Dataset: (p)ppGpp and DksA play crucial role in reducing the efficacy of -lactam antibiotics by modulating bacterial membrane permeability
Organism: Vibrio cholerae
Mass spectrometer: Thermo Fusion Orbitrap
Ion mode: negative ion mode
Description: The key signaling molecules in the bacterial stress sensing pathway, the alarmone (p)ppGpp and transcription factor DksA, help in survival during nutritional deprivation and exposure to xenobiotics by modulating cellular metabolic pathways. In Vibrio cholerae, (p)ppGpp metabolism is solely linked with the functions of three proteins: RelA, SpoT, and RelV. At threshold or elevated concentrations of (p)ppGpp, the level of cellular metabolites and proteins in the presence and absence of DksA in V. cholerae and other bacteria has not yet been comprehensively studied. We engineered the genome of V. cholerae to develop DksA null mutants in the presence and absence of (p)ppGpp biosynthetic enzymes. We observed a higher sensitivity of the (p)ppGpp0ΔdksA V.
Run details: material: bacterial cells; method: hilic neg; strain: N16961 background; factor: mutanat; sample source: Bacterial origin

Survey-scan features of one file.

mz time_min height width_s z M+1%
236.861 8.85 1.2e4 207 - -
404.812 8.85 6.8e3 99 - -
225.186 8.85 5.6e3 189 - -
227.983 8.85 5.5e3 117 - -
292.924 8.85 4.9e3 37 - -
476.863 8.88 4.6e3 48 - -
311.169 8.91 3.3e4 391 - -
502.725 8.91 4.5e3 51 - -
169.875 8.94 7.2e3 108 - -
406.810 8.94 4.8e3 34 - -
506.748 8.94 4.8e3 16 - -
466.870 8.97 1.1e4 260 - -
526.769 8.97 7.8e3 113 - -
180.840 8.97 7.6e3 11 - -
144.066 8.97 6.4e3 99 - -
143.071 9.00 3.3e4 82 - -
161.045 9.00 9.8e3 292 - -
282.252 9.00 8.2e3 97 - -
420.251 9.00 6.3e3 34 - -
428.857 9.03 8.0e3 105 - -
151.040 9.03 7.0e3 117 - -
107.025 9.03 5.8e3 48 - -
96.960 9.06 5.4e3 27 - -
322.744 9.09 5.1e3 112 - -
530.850 9.12 7.9e3 143 - -
87.045 9.12 6.9e3 218 - -
624.746 9.12 6.5e3 88 - -
590.814 9.12 5.2e3 18 - -
115.076 9.15 2.7e4 9 - -
588.751 9.15 6.1e3 149 - -
530.793 9.15 4.7e3 62 - -
157.087 9.18 3.1e4 99 - -
234.158 9.18 8.4e3 74 - -
384.784 9.18 5.1e3 120 - -
134.865 9.21 6.5e3 35 - -
306.835 9.24 6.5e3 115 - -
136.923 9.24 5.6e3 145 - -
482.761 9.24 5.3e3 113 - -
250.982 9.24 4.6e3 23 - -
338.775 9.27 5.1e3 44 - -
222.791 9.27 4.6e3 12 - -
201.026 9.30 4.9e4 227 - -
306.770 9.30 5.8e3 28 - -
85.029 9.30 5.8e3 356 - -
352.868 9.30 5.3e3 250 - -
526.834 9.30 5.2e3 73 - -
134.866 9.30 4.6e3 43 - -
133.014 9.33 2.9e4 103 - -
165.019 9.36 2.7e4 752 - -
318.864 9.36 9.4e3 27 - -
330.880 9.36 9.2e3 154 - -
110.036 9.36 7.9e3 259 - -
550.814 9.36 7.9e3 142 - -
177.092 9.36 6.3e3 138 - -
181.072 9.36 5.1e3 11 - -
279.233 9.38 6.0e3 161 - -
622.750 9.41 5.1e3 46 - -
129.056 9.44 3.4e4 83 - -
106.041 9.44 1.4e4 294 - -
159.992 9.44 6.1e3 336 - -
123.020 9.44 4.6e3 30 - -
115.040 9.47 3.5e4 149 - -
510.860 9.47 4.9e3 23 - -
187.010 9.50 6.6e3 214 - -
169.087 9.53 6.0e3 145 - -
161.945 9.53 5.2e3 342 - -
116.959 9.56 8.7e3 143 - -
295.907 9.56 4.6e3 39 - -
640.720 9.59 5.0e3 90 - -
118.952 9.62 4.8e3 35 - -
135.895 9.62 4.7e3 39 - -
180.840 9.65 1.0e4 14 - -
408.946 9.65 4.6e3 16 - -
228.848 9.68 1.1e4 184 - -
566.788 9.74 8.6e3 43 - -
163.040 9.74 5.9e3 97 - -
107.025 9.74 5.5e3 27 - -
136.051 9.74 5.4e3 78 - -
412.957 9.74 5.4e3 67 - -
648.791 9.77 5.3e3 50 - -
506.806 9.80 8.5e3 55 - -
352.997 9.80 4.6e3 41 - -
420.251 9.86 5.1e3 19 - -
452.818 9.86 5.1e3 37 - -
564.847 9.86 4.8e3 28 - -
502.724 9.86 4.7e3 44 - -
176.981 9.86 4.6e3 28 - -
98.967 9.92 5.2e4 14 - -
127.076 9.92 5.8e3 106 - -
420.721 9.92 5.8e3 187 - -
392.854 9.92 4.7e3 9 - -
297.153 9.95 1.6e4 403 - -
312.172 9.95 8.1e3 165 - -
486.815 9.95 4.7e3 43 - -
108.021 9.95 4.6e3 43 - -
270.216 9.98 6.2e3 161 - -
111.045 9.98 5.0e3 41 - -
111.009 9.98 4.6e3 80 - -
143.071 10.01 3.4e4 35 - -
236.971 10.01 6.3e3 423 - -
